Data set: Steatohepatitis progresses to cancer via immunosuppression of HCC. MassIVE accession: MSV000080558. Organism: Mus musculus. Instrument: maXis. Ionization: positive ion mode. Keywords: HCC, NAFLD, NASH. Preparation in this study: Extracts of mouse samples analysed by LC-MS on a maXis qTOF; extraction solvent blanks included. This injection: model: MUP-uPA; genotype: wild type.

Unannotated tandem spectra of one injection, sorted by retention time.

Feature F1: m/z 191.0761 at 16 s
Abundant [> 50 %] at m/z 122.9241, 191.0752.
Low abundance [≤ 15 %] at m/z 84.0801, 102.0899, 104.9915, 122.8680, 123.1550, 124.9183, 134.0157, 174.0162, 174.9984.

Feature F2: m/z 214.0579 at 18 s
Abundant [> 50 %] at m/z 214.0571.
Low abundance [≤ 15 %] at m/z 84.0791, 90.0538, 98.0643, 106.0506, 110.0621, 122.0680, 131.0873, 138.0647, 149.0723, 152.0768, 155.0832, 155.9809, 167.0342, 167.0898, 168.0751, 169.0536, 173.0396, 175.1149, 176.1203, 181.0945, 185.1086, 195.0876, 195.1086, 197.0834, 197.1628, 205.0971.

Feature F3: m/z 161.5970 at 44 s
Abundant [> 50 %] at m/z 120.0794.
Low abundance [≤ 15 %] at m/z 84.0809, 90.0523, 98.9810, 103.0555, 105.0436, 118.9459, 119.0721, 120.0578, 121.0828, 122.0737, 130.0805, 132.0788, 136.9515, 139.0872, 144.0659, 145.0065, 145.0237, 147.0518, 153.0887, 154.9638, 158.0932.

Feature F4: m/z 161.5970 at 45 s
Abundant [> 50 %] at m/z 120.0797.
Low abundance [≤ 15 %] at m/z 82.9796, 84.9595, 99.0459, 101.0086, 102.9669, 104.0705, 105.0689, 112.0869, 114.9617, 116.9853, 122.1627, 127.9370, 128.0362, 129.0456, 130.0988, 132.9538, 133.0341, 137.9238, 138.9699, 139.0923, 142.9444, 143.1229, 145.0065, 158.0915.

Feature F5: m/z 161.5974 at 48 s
Abundant [> 50 %] at m/z 120.0786.
Low abundance [≤ 15 %] at m/z 84.9583, 87.0792, 88.0027, 88.0389, 93.0705, 98.9748, 99.0288, 101.0605, 102.9593, 103.0505, 112.0881, 116.0713, 116.9817, 118.0640, 118.9438, 119.9905, 121.0820, 127.0983, 131.0498, 132.9562, 134.9966, 143.0307, 145.0076, 153.0338, 153.0813, 156.0607, 158.0901.

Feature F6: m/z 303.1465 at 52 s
Abundant [> 50 %] at m/z 110.0711, 303.1437.
Less abundant [15–50 %] at m/z 133.0591, 187.0687.
Low abundance [≤ 15 %] at m/z 87.0992, 102.0537, 111.0744, 116.0723, 141.0644, 142.0545, 143.1148, 156.0736, 158.0895, 171.1143, 175.1136, 186.0848, 186.1163, 187.0988, 198.9859, 199.1448, 201.1246, 203.0976, 204.0959, 214.1141, 215.1042, 219.1370, 257.1343, 285.1313.

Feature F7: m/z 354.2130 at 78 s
Abundant [> 50 %] at m/z 354.2130.
Less abundant [15–50 %] at m/z 110.0709, 112.0495, 209.1375, 237.1339.
Low abundance [≤ 15 %] at m/z 83.0596, 84.0839, 118.0834, 127.0472, 129.1027, 147.0730, 164.1211, 169.0956, 185.0941, 187.1108, 189.2436, 194.1137, 195.0856, 210.1431, 231.0470, 239.1038, 244.1678, 251.1028, 269.1107, 295.0008, 313.2033, 352.1538, 352.2116.

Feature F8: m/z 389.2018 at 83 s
Abundant [> 50 %] at m/z 130.0503, 147.0762, 389.2057.
Less abundant [15–50 %] at m/z 86.0955, 159.0739, 175.1211, 200.0995, 215.1342, 243.1287, 274.0963, 371.1935.
Low abundance [≤ 15 %] at m/z 141.9415, 173.0529, 186.0961, 197.1339, 201.1186, 208.0938, 237.0445, 244.1336, 260.1620, 272.1291, 272.1589, 300.1482, 333.1676, 346.1744, 358.0546, 372.2017, 387.2718.

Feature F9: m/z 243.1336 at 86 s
Abundant [> 50 %] at m/z 86.0966, 143.1174, 197.1262, 243.1355.
Less abundant [15–50 %] at m/z 84.0445, 84.0805, 110.0725, 111.9857, 115.0853, 129.0641, 129.1031, 132.1012, 155.9765, 156.0750, 173.9841, 187.1066, 214.7838, 215.0999, 215.1340, 225.1212, 234.1156, 235.1495, 235.1691.
Low abundance [≤ 15 %] at m/z 131.0817, 189.0103, 198.1227, 207.1347, 210.9704.

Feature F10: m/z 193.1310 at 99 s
Abundant [> 50 %] at m/z 86.0962, 175.1175.
Less abundant [15–50 %] at m/z 193.1318.
Low abundance [≤ 15 %] at m/z 87.1019, 99.0905, 101.0326, 110.0737, 112.0883, 116.0722, 120.0792, 130.0982, 132.0970, 141.0692, 145.1131, 147.1113, 151.1218, 157.0144, 158.0893, 164.9851, 167.1137, 171.9857, 173.9616, 174.9636, 180.0849, 184.1034, 185.1019, 186.1022, 187.1004.

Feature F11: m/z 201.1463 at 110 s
Abundant [> 50 %] at m/z 86.0966, 175.1185, 201.1462.
Low abundance [≤ 15 %] at m/z 87.0992, 112.0880, 116.0714, 130.0978, 156.1111, 158.0925, 176.1184, 199.1809.

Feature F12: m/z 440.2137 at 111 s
Abundant [> 50 %] at m/z 355.1613.
Less abundant [15–50 %] at m/z 171.1116, 355.6618, 440.2125.
Low abundance [≤ 15 %] at m/z 110.0713, 136.0741, 141.1039, 143.1172, 156.0759, 169.0963, 172.1165, 175.1169, 199.1076, 205.0942, 217.1180, 221.1013, 227.1015, 255.1423, 267.1022, 284.1590, 346.1602, 356.1617, 390.6775, 396.1522, 424.1481, 437.7137, 437.7433, 438.2230.

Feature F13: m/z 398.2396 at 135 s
Abundant [> 50 %] at m/z 86.0967, 199.1793, 227.1741, 398.2407.
Less abundant [15–50 %] at m/z 175.1184, 285.1569, 298.2116.
Low abundance [≤ 15 %] at m/z 87.0993, 120.0800, 129.1011, 141.1015, 169.0961, 172.0711, 186.1220, 199.1061, 200.1829, 227.1011, 228.1772, 229.1545, 250.1393, 269.1219, 299.2143, 341.1808, 341.6958, 342.1964, 384.1868, 396.2110, 396.7037.

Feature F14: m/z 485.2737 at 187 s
Abundant [> 50 %] at m/z 86.0971, 372.1903.
Less abundant [15–50 %] at m/z 120.0799, 129.1025, 136.0760, 155.0812, 159.0930, 169.1322, 199.1795, 227.1747, 363.2201, 372.6924, 373.2040, 485.2734.
Low abundance [≤ 15 %] at m/z 110.0708, 143.1157, 211.1243, 215.1338, 228.1806, 229.1558, 243.1356, 256.1475, 276.1544, 284.1403, 415.7523, 428.2611, 482.2729, 482.7687.

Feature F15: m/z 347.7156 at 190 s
Abundant [> 50 %] at m/z 86.0957, 132.1003, 223.1545, 251.1495.
Less abundant [15–50 %] at m/z 110.0699, 120.0799, 178.1327, 203.1355, 282.1601.
Low abundance [≤ 15 %] at m/z 84.0436, 131.1188, 146.0583, 147.1072, 153.0984, 173.1290, 175.1167, 183.1453, 202.1259, 205.1407, 225.1661, 235.1272, 247.1540, 268.1721, 297.6730, 302.1570, 312.1696, 344.1734, 346.2145.

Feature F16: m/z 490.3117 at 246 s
Abundant [> 50 %] at m/z 490.3115.
Less abundant [15–50 %] at m/z 86.0957, 112.1133, 225.1935, 253.1894.
Low abundance [≤ 15 %] at m/z 120.0766, 129.1008, 155.0816, 159.0928, 159.1153, 187.0630, 195.1159, 201.1244, 215.1400, 218.1503, 229.1568, 251.0949, 263.1356, 285.1444, 293.2042, 309.2251, 316.1769, 366.2691, 371.1959, 462.7515, 487.3186, 488.2218, 488.7885.

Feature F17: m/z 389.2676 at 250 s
Abundant [> 50 %] at m/z 135.1156, 353.2487, 371.2482, 389.2660.
Less abundant [15–50 %] at m/z 86.0969, 120.0788, 133.1000, 140.1751, 143.0821, 145.0519, 149.1342, 172.1208, 175.1196, 185.1343, 207.1801, 209.1322, 227.1158, 300.1395, 305.2116, 324.2417, 334.1035, 335.2278, 336.2370, 354.2511, 369.2397, 373.2740, 387.1697, 387.2613.

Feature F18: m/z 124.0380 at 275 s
Abundant [> 50 %] at m/z 123.0547, 124.0396.
Less abundant [15–50 %] at m/z 124.0838.

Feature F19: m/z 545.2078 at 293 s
Abundant [> 50 %] at m/z 411.2164, 429.3012, 545.2076.
Less abundant [15–50 %] at m/z 86.1002, 118.0893, 129.1055, 147.1144, 229.9210, 255.1723, 273.1900, 302.1121, 355.2605, 365.6968, 373.2804, 393.2181, 400.6689, 407.1617, 409.1819, 411.2950, 427.1957, 428.1964, 429.2349, 430.3092, 447.2419, 463.2230, 527.2012, 542.3217, 543.1671.

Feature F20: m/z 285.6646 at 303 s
Abundant [> 50 %] at m/z 215.1187, 224.1245, 233.1275, 251.1380, 272.1566.
Less abundant [15–50 %] at m/z 206.1129, 242.1321, 260.1437, 263.1535.
Low abundance [≤ 15 %] at m/z 117.0648, 133.1001, 135.0547, 135.1186, 159.1185, 163.0891, 176.0978, 187.1054, 196.1078, 203.0571, 216.1181, 223.1140, 234.1286, 237.0793, 245.1339, 261.1194, 261.1475, 262.1609, 270.7992.

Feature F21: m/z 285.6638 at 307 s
Abundant [> 50 %] at m/z 215.1193, 223.1184, 224.1228, 233.1289, 272.1530.
Less abundant [15–50 %] at m/z 83.0855, 85.0670, 119.0866, 146.9935, 150.0602, 165.1249, 173.0784, 174.0998, 175.0357, 176.0851, 181.0379, 199.0771, 211.0965, 215.0198, 226.7454, 227.1283, 244.1195, 251.1347, 254.1435, 260.1466, 263.1528, 274.0818, 284.0978.

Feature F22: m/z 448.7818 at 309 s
Abundant [> 50 %] at m/z 355.2623, 447.2422.
Less abundant [15–50 %] at m/z 157.0994, 159.1172, 356.2643, 373.2705, 391.2887, 392.2460, 401.2529, 410.2618, 410.7638, 411.2172, 419.2590, 429.2316, 437.2680, 437.7701.
Low abundance [≤ 15 %] at m/z 81.0714, 118.0905, 193.1190, 337.2525, 374.2756, 392.7516, 420.2675, 428.2767, 429.2994, 430.2438, 431.3178, 447.1801.

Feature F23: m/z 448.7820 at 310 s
Abundant [> 50 %] at m/z 353.2472, 355.2656, 356.2690, 373.2745, 401.2487, 411.2175, 419.2609, 429.2280, 437.2695, 447.2380.
Less abundant [15–50 %] at m/z 145.1023, 159.1151, 213.1586, 335.2435, 389.2606, 391.2819, 410.2640, 418.2591, 419.7694, 427.2571, 428.2643, 430.2265, 431.3154, 436.2708, 436.7704, 437.7810, 445.2313, 447.2662.

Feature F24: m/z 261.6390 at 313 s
Abundant [> 50 %] at m/z 241.1291, 250.1315.
Less abundant [15–50 %] at m/z 213.0961, 214.1110, 223.1148, 232.1217.
Low abundance [≤ 15 %] at m/z 90.1046, 105.0695, 154.0658, 157.0975, 169.0726, 178.0764, 179.1402, 184.0996, 191.1006, 195.8759, 197.1293, 202.0374, 203.0805, 205.1114, 207.0986, 215.9545, 216.2750, 219.0262, 237.1567, 248.0448, 253.1370, 259.1375.

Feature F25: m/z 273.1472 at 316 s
Abundant [> 50 %] at m/z 215.1151, 224.1264.
Less abundant [15–50 %] at m/z 145.0781, 178.0981, 204.0856, 206.1115, 233.1256, 242.1392, 260.1404, 263.1452.
Low abundance [≤ 15 %] at m/z 93.0713, 171.0805, 176.1575, 179.0765, 187.0488, 189.0348, 194.0928, 203.0991, 209.1174, 216.2668, 221.0266, 224.0693, 228.1535, 228.1749, 251.1413, 253.8747, 262.1494, 271.1786.

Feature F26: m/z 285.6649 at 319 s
Abundant [> 50 %] at m/z 215.1190, 224.1237.
Less abundant [15–50 %] at m/z 206.1127, 233.1302, 254.1426, 260.1441, 263.1509, 272.1548.
Low abundance [≤ 15 %] at m/z 131.0852, 159.1179, 176.0746, 181.0898, 185.0858, 196.0871, 197.1081, 200.1112, 203.1019, 205.0973, 216.1232, 225.1288, 229.1582, 242.1345, 245.1421, 251.1397, 262.8477, 273.1458, 274.1525, 283.1581.

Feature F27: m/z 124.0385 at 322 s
Abundant [> 50 %] at m/z 124.0391.
Low abundance [≤ 15 %] at m/z 113.9671.

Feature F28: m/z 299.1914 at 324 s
Abundant [> 50 %] at m/z 299.1873.
Less abundant [15–50 %] at m/z 79.0555, 95.0861, 97.1091, 110.0716, 111.1117, 145.1003, 156.0746, 284.2910.
Low abundance [≤ 15 %] at m/z 81.0692, 83.0597, 118.8728, 121.0992, 122.0612, 124.0493, 124.0709, 125.0701, 155.0385, 168.1051, 191.0216, 244.1305, 257.2267, 259.0226, 275.1039, 283.2380, 285.1448, 289.1659, 293.1480.

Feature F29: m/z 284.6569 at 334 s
Abundant [> 50 %] at m/z 214.1202, 223.1151, 262.1424.
Less abundant [15–50 %] at m/z 204.0884, 205.1073, 224.1178, 227.1313, 232.1195, 241.1279, 253.1370, 273.1548, 282.1690, 283.1366.
Low abundance [≤ 15 %] at m/z 85.0612, 161.1259, 172.0843, 177.0770, 184.0748, 195.1035, 198.1389, 216.1080, 247.0754, 249.0836, 252.8512, 259.0354, 263.1371, 264.1464, 265.2605.

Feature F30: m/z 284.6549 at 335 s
Abundant [> 50 %] at m/z 232.1210, 262.1425.
Less abundant [15–50 %] at m/z 107.0877, 166.0457, 193.0641, 200.1179, 201.0717, 223.1245, 262.1108, 271.1402, 272.1507, 273.1464.
Low abundance [≤ 15 %] at m/z 95.0901, 176.9349, 186.0189, 193.0427, 194.1099, 215.1214, 226.1072, 229.1010, 233.1286, 255.7964, 257.1805, 259.1332, 263.1228, 282.1398, 283.1294, 283.1484.

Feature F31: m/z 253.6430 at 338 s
Abundant [> 50 %] at m/z 224.1233, 233.1283, 242.1338.
Less abundant [15–50 %] at m/z 169.0651, 191.1019, 215.1158.
Low abundance [≤ 15 %] at m/z 116.9827, 123.0134, 133.0981, 147.0775, 147.1106, 152.1635, 153.0063, 165.0827, 170.0671, 173.1311, 176.0931, 183.0133, 183.0868, 186.1337, 204.1379, 227.1692, 231.0782, 235.1346, 235.2082, 242.0573, 247.1979, 251.1297.

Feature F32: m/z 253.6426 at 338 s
Abundant [> 50 %] at m/z 224.1232, 233.1305.
Less abundant [15–50 %] at m/z 176.0780, 187.0873, 196.0889, 206.1133, 215.1180, 242.1332.
Low abundance [≤ 15 %] at m/z 95.0874, 131.0868, 133.0805, 145.0740, 160.0017, 160.0767, 163.0727, 177.1038, 184.0617, 186.0449, 194.9512, 197.0823, 197.1063, 209.0999, 211.1148, 219.0686, 237.0928, 239.1455, 250.8308.

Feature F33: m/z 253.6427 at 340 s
Abundant [> 50 %] at m/z 224.1274.
Less abundant [15–50 %] at m/z 203.1019, 205.0992, 233.1294, 242.1326.
Low abundance [≤ 15 %] at m/z 109.1021, 129.0591, 132.0528, 143.0552, 149.0771, 149.1357, 161.1302, 162.0586, 171.1267, 179.1578, 183.0877, 192.0871, 194.1247, 198.0921, 199.1469, 215.0999, 215.1165, 215.1792, 224.0342, 231.0498, 231.1107, 239.1038, 249.1512.

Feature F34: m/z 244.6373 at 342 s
Abundant [> 50 %] at m/z 224.1234, 233.1308, 242.1335.
Less abundant [15–50 %] at m/z 215.1193.
Low abundance [≤ 15 %] at m/z 81.0713, 129.0687, 136.0443, 151.0668, 159.0765, 160.0846, 164.0851, 169.0823, 170.0780, 173.9937, 178.0909, 184.0922, 187.0879, 189.0676, 192.0947, 196.0904, 197.1016, 206.1125, 207.1188, 215.8446, 225.1207, 233.0769, 234.1043, 241.1226.

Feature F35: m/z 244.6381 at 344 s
Abundant [> 50 %] at m/z 242.1346.
Less abundant [15–50 %] at m/z 133.1004, 224.1227, 233.1209.
Low abundance [≤ 15 %] at m/z 95.0906, 105.0706, 107.0882, 108.0846, 121.0974, 141.0720, 146.0694, 160.1183, 165.1601, 171.0936, 177.0667, 183.0494, 183.0881, 193.0444, 197.1291, 204.1070, 207.1279, 209.1153, 212.1340, 214.8983, 215.1301, 228.1426, 234.8493, 235.1194.

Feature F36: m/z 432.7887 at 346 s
Abundant [> 50 %] at m/z 432.7862.
Less abundant [15–50 %] at m/z 389.2519, 395.2904, 413.3042, 431.2586.
Low abundance [≤ 15 %] at m/z 110.0723, 121.1063, 136.0849, 151.1124, 155.0899, 175.1172, 178.1290, 181.1202, 212.2127, 239.1829, 259.2074, 264.1604, 270.1919, 276.1647, 303.9418, 305.2083, 313.2121, 337.2015, 371.2666, 389.1877, 413.2615, 414.3138, 417.2768.

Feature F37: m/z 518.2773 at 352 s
Abundant [> 50 %] at m/z 467.2670, 495.2628.
Less abundant [15–50 %] at m/z 413.2355, 414.2409, 431.2460, 432.2526, 449.2562, 468.2744.
Low abundance [≤ 15 %] at m/z 86.0954, 124.0394, 169.1002, 252.1927, 324.2681, 395.2249, 396.2264, 415.2486, 419.6602, 433.2450, 450.2590, 452.2508, 467.2195, 469.2714, 497.2738, 499.2480, 501.2835, 513.2698, 515.2911, 515.3320.

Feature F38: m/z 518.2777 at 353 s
Abundant [> 50 %] at m/z 431.2462, 467.2665, 495.2643.
Less abundant [15–50 %] at m/z 395.2237, 413.2372, 449.2575, 468.2722, 496.2691, 515.2891.
Low abundance [≤ 15 %] at m/z 123.0577, 147.1163, 160.1183, 169.0524, 180.1003, 181.1037, 183.0872, 192.8756, 313.1996, 350.1286, 380.1469, 397.3063, 415.2301, 432.2399, 450.2517, 477.2629, 482.3277, 497.2853, 518.2718.

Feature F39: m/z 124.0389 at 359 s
Abundant [> 50 %] at m/z 124.0400.
Low abundance [≤ 15 %] at m/z 80.0492.

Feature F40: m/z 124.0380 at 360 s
Abundant [> 50 %] at m/z 124.0396.
Low abundance [≤ 15 %] at m/z 83.0585.

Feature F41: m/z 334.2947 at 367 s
Abundant [> 50 %] at m/z 334.2899.
Less abundant [15–50 %] at m/z 316.2796, 317.1622.
Low abundance [≤ 15 %] at m/z 77.0066, 81.0749, 117.0699, 127.0658, 128.1149, 130.9026, 137.0547, 149.0934, 150.0662, 155.0356, 155.1108, 156.0869, 163.0806, 173.0929, 193.0667, 197.1277, 227.1765, 277.2417, 294.0784, 301.2120, 303.1547, 305.0338, 311.2019, 314.9278, 329.1906.

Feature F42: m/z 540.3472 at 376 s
Abundant [> 50 %] at m/z 142.0264.
Less abundant [15–50 %] at m/z 149.1324, 399.3205, 400.3351, 507.4991.
Low abundance [≤ 15 %] at m/z 195.1372, 205.1424, 217.1881, 257.2223, 263.2005, 279.2255, 314.2162, 317.2533, 337.2011, 343.2687, 346.2898, 357.2957, 386.4713, 439.2426, 441.2921, 451.5026, 461.1768, 499.5059, 519.0099, 521.3718, 537.3512, 538.3459, 540.3456.

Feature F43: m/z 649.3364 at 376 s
Abundant [> 50 %] at m/z 649.3392.
Low abundance [≤ 15 %] at m/z 106.0618, 120.0808, 123.1187, 184.1031, 185.1318, 187.1512, 219.1635, 252.0206, 255.0851, 275.1011, 283.1132, 295.2431, 296.1352, 337.2515, 358.1856, 367.2221, 388.1511, 416.3051, 458.2741, 481.3448, 503.2928, 512.3083, 595.3024, 626.8702, 631.3417, 647.2084, 647.3305.

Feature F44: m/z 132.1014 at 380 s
Abundant [> 50 %] at m/z 86.0973, 132.1030.
Low abundance [≤ 15 %] at m/z 112.0154, 115.9647.

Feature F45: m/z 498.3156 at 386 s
Abundant [> 50 %] at m/z 498.3198.
Less abundant [15–50 %] at m/z 184.0728, 339.2924, 357.2967, 462.2916, 480.3118, 496.3342.
Low abundance [≤ 15 %] at m/z 121.0973, 155.0095, 191.1142, 202.1447, 216.1140, 230.9758, 265.2566, 276.1146, 276.7864, 314.1404, 337.2061, 341.0156, 397.1905, 420.2526, 434.3070, 459.2068, 459.3123, 461.3226, 469.2712, 479.3548, 495.2754.

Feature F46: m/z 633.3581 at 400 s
Abundant [> 50 %] at m/z 633.3556.
Low abundance [≤ 15 %] at m/z 85.0303, 105.0721, 119.0812, 120.0715, 121.1012, 129.1013, 130.0817, 144.1009, 152.8503, 190.1320, 209.1902, 227.2008, 245.2090, 261.1534, 269.1375, 285.2488, 300.2946, 301.2246, 318.2919, 319.1850, 335.1407, 357.2819, 437.7533, 526.3345, 580.7369, 613.2689, 631.2360.

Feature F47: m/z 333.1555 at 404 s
Abundant [> 50 %] at m/z 333.1556.
Low abundance [≤ 15 %] at m/z 85.0232, 86.0960, 112.9916, 127.0438, 131.0015, 140.9879, 142.0942, 149.0115, 149.0589, 153.1435, 156.0343, 158.9913, 161.0157, 165.0348, 171.0409, 171.1046, 191.0391, 215.0673, 230.0101, 249.1929, 257.0724, 266.2917, 274.1415, 283.1729, 285.1735, 296.2906, 303.1774.

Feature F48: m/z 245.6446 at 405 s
Abundant [> 50 %] at m/z 225.1316, 234.1381.
Less abundant [15–50 %] at m/z 81.0680, 95.0867, 123.1189, 129.0678, 131.0815, 137.0599, 145.1067, 148.1237, 154.0519, 154.9384, 155.0743, 169.0885, 174.0707, 178.0939, 184.0884, 188.1156, 193.1211, 197.0962, 204.1105, 211.0101, 216.1210, 233.0863, 235.1444, 237.1389, 243.1437, 244.1226.

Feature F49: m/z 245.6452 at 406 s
Abundant [> 50 %] at m/z 225.1317, 234.1380.
Less abundant [15–50 %] at m/z 121.1017, 133.0987, 147.1179, 154.9970, 159.1157, 175.0926, 187.1395, 191.1833, 195.1346, 243.1434.
Low abundance [≤ 15 %] at m/z 107.0882, 116.0639, 148.0639, 148.0855, 165.0362, 168.0484, 173.0607, 178.0952, 184.0956, 185.0473, 190.1015, 195.0279, 197.0948, 207.1232, 235.1346, 243.0903.

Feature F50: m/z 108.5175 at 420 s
Abundant [> 50 %] at m/z 98.5116.
Low abundance [≤ 15 %] at m/z 86.0081, 89.5041, 95.0113, 99.9798, 106.5101.

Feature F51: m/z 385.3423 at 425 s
Abundant [> 50 %] at m/z 385.3403.
Less abundant [15–50 %] at m/z 84.0793, 85.1000, 147.1125, 276.1528.
Low abundance [≤ 15 %] at m/z 106.0469, 113.0973, 130.0469, 130.0877, 135.1143, 149.1216, 153.0556, 175.1444, 181.0819, 184.0699, 205.1795, 212.8483, 225.0231, 245.1250, 262.2354, 267.0171, 286.1487, 342.2500, 344.9381, 361.1625, 366.2690, 367.2178, 383.2708.
